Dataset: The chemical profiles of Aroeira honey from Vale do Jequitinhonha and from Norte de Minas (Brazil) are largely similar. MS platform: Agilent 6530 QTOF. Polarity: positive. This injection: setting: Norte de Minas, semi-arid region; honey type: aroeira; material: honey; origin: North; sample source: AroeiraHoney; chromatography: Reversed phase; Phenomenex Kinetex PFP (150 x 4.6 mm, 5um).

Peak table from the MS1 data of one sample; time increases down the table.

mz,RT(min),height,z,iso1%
152.980,1.84,1.5e3,-,-
193.930,1.84,1.1e3,-,-
233.137,1.84,9.9e2,-,-
250.085,1.85,1.3e3,-,-
234.151,1.87,9.8e2,-,-
134.944,1.88,1.0e3,-,-
422.327,1.90,1.0e3,-,-
240.943,1.90,2.3e3,-,-
279.158,1.90,2.1e3,-,-
175.920,1.94,1.0e3,-,-
142.906,1.95,1.5e3,-,-
149.064,1.95,1.3e3,-,-
242.944,1.97,4.6e3,-,-
109.029,2.00,3.8e3,-,-
241.944,2.00,2.3e3,-,-
134.942,2.00,1.1e3,-,-
122.055,2.00,1.3e3,-,-
124.964,2.00,1.1e3,-,-
125.927,2.03,1.6e3,-,-
392.288,2.03,1.5e3,-,-
113.061,2.04,9.9e2,-,-
122.097,2.05,3.5e3,-,-
232.133,2.05,2.8e3,1,19
109.944,2.05,2.2e3,-,-
315.157,2.05,1.4e3,-,-
371.318,2.05,1.1e3,-,-
297.239,2.06,1.9e3,-,-
110.976,2.06,1.4e3,-,-
143.969,2.07,2.2e3,-,-
164.902,2.07,1.2e3,-,-
317.113,2.07,1.1e3,-,-
146.959,2.08,3.5e3,-,-
128.024,2.08,2.6e3,-,-
249.046,2.08,2.5e3,-,-
116.995,2.08,2.0e3,-,-
114.970,2.08,1.8e3,-,-
145.014,2.08,1.4e3,-,-
121.956,2.08,1.3e3,-,-
178.883,2.08,1.2e3,-,-
192.933,2.08,1.1e3,-,-
162.906,2.08,1.1e3,-,-
205.931,2.08,1.0e3,-,-
173.935,2.09,4.2e3,-,-
143.055,2.09,4.2e3,-,-
176.928,2.09,2.3e3,-,-
129.022,2.09,2.2e3,-,-
393.298,2.09,2.1e3,-,-
110.962,2.09,2.1e3,-,-
329.172,2.09,2.1e3,-,-
129.004,2.09,2.0e3,-,-
215.959,2.09,1.4e3,-,-
441.296,2.09,1.4e3,-,-
104.941,2.09,1.3e3,-,-
145.053,2.09,1.2e3,-,-
236.933,2.09,1.2e3,-,-
176.962,2.09,1.2e3,-,-
139.971,2.09,1.1e3,-,-
206.883,2.09,1.1e3,-,-
299.010,2.09,1.0e3,-,-
265.026,2.09,1.0e3,-,-
166.959,2.10,4.1e3,-,-
181.903,2.10,3.4e3,-,-
180.903,2.10,2.8e3,-,-
100.955,2.10,2.3e3,-,-
175.932,2.10,2.3e3,-,-
190.910,2.10,2.2e3,-,-
213.962,2.10,2.0e3,-,-
156.958,2.10,1.8e3,-,-
140.914,2.10,1.7e3,-,-
174.966,2.10,1.5e3,-,-
166.896,2.10,1.4e3,-,-
102.975,2.10,1.4e3,-,-
429.240,2.10,1.4e3,-,-
223.990,2.10,1.4e3,-,-
148.955,2.10,1.0e3,-,-
143.002,2.10,1.0e3,-,-
172.873,2.11,2.7e3,-,-
234.936,2.11,2.5e3,-,-
180.901,2.11,2.4e3,-,-
179.903,2.11,2.1e3,-,-
192.937,2.11,1.1e3,-,-
186.040,2.11,1.1e3,-,-
161.980,2.11,2.8e3,1,19
167.034,2.11,1.5e3,-,-
103.945,2.11,1.2e3,-,-
194.927,2.11,1.1e3,-,-
118.919,2.12,4.3e3,-,-
154.907,2.12,1.7e3,-,-
110.976,2.12,1.5e3,-,-
132.004,2.12,1.1e3,-,-
109.028,2.13,3.7e3,-,-
112.956,2.14,1.8e3,-,-
122.964,2.14,1.6e3,-,-
234.151,2.14,1.1e3,-,-
128.952,2.15,2.5e3,-,-
118.085,2.16,2.0e3,-,-
127.040,2.16,1.7e3,-,-
152.979,2.16,1.6e3,-,-
113.964,2.16,1.5e3,-,-
138.964,2.17,3.5e3,-,-
331.319,2.17,1.1e3,-,-
140.957,2.17,1.8e3,-,-
441.801,2.17,1.5e3,-,-
106.973,2.17,1.2e3,-,-
238.119,2.17,1.1e3,-,-
120.908,2.17,1.0e3,-,-
381.145,2.18,3.1e3,-,-
414.275,2.18,1.5e3,-,-
111.008,2.19,1.0e3,-,-
203.053,2.20,2.1e3,-,-
274.140,2.20,2.0e3,-,-
134.893,2.20,1.3e3,-,-
130.008,2.21,1.1e3,-,-
565.349,2.22,1.3e3,1,40
961.968,2.22,1.2e3,-,-
579.365,2.22,1.1e3,-,-
309.165,2.22,1.0e3,-,-
258.900,2.23,2.0e3,-,-
320.869,2.23,1.9e3,-,-
292.846,2.24,4.5e3,-,-
124.923,2.24,4.4e3,-,-
336.845,2.24,3.7e3,-,-
212.851,2.24,3.5e3,-,-
442.797,2.24,3.5e3,-,-
266.842,2.24,3.4e3,-,-
276.872,2.24,2.6e3,-,-
208.885,2.24,2.3e3,-,-
526.758,2.24,1.8e3,-,-
116.891,2.24,1.2e3,-,-
282.816,2.25,2.5e3,-,-
326.815,2.25,1.4e3,-,-
434.763,2.25,1.2e3,-,-
960.968,2.26,2.0e3,-,-
457.272,2.27,2.5e3,-,-
231.989,2.27,1.4e3,-,-
369.279,2.27,1.1e3,-,-
409.272,2.27,3.3e3,1,31
356.086,2.28,3.1e3,-,-
202.068,2.28,2.5e3,-,-
327.061,2.28,1.3e3,-,-
100.957,2.28,1.2e3,-,-
334.091,2.28,1.0e3,-,-
246.095,2.29,3.4e3,-,-
175.118,2.29,1.6e3,-,-
542.148,2.29,1.1e3,-,-
288.109,2.30,3.7e3,1,26
340.112,2.30,3.3e3,-,-
122.096,2.30,2.8e3,-,-
138.965,2.30,2.1e3,-,-
122.966,2.30,1.8e3,-,-
125.927,2.30,1.4e3,-,-
264.103,2.30,1.2e3,-,-
104.010,2.30,1.0e3,-,-
224.114,2.31,4.3e3,-,-
413.266,2.31,3.7e3,1,27
136.931,2.31,3.3e3,-,-
190.098,2.31,3.0e3,1,17
140.956,2.31,1.6e3,-,-
189.160,2.31,1.5e3,-,-
393.297,2.31,1.4e3,-,-
276.106,2.31,1.3e3,-,-
526.174,2.31,1.3e3,-,-
180.083,2.31,1.3e3,-,-
208.108,2.31,1.2e3,-,-
204.088,2.31,1.0e3,-,-
277.104,2.31,1.0e3,-,-
312.130,2.32,3.8e3,-,-
294.119,2.32,2.7e3,-,-
236.112,2.32,2.6e3,1,19
128.951,2.32,2.4e3,-,-
121.029,2.32,2.4e3,-,-
337.172,2.32,2.2e3,-,-
276.109,2.32,1.7e3,-,-
297.239,2.32,1.6e3,-,-
386.166,2.32,1.6e3,-,-
315.154,2.32,1.2e3,-,-
133.929,2.32,1.2e3,-,-
254.115,2.32,1.2e3,-,-
116.976,2.33,4.7e3,-,-
133.926,2.33,1.0e3,-,-
121.051,2.33,4.3e3,-,-
150.027,2.33,3.3e3,-,-
118.919,2.33,3.3e3,-,-
131.930,2.33,3.2e3,-,-
146.081,2.33,2.9e3,-,-
152.072,2.33,2.1e3,-,-
161.060,2.33,1.4e3,-,-
120.953,2.33,1.4e3,-,-
122.058,2.33,1.4e3,-,-
166.960,2.33,1.4e3,-,-
152.980,2.33,1.1e3,-,-
391.285,2.34,2.0e3,-,-
124.086,2.34,1.4e3,-,-
137.964,2.34,1.3e3,-,-
116.932,2.34,1.0e3,-,-
170.083,2.35,2.3e3,-,-
390.185,2.35,1.2e3,-,-
279.158,2.35,1.2e3,-,-
152.904,2.35,9.9e2,-,-
265.141,2.36,4.4e3,-,-
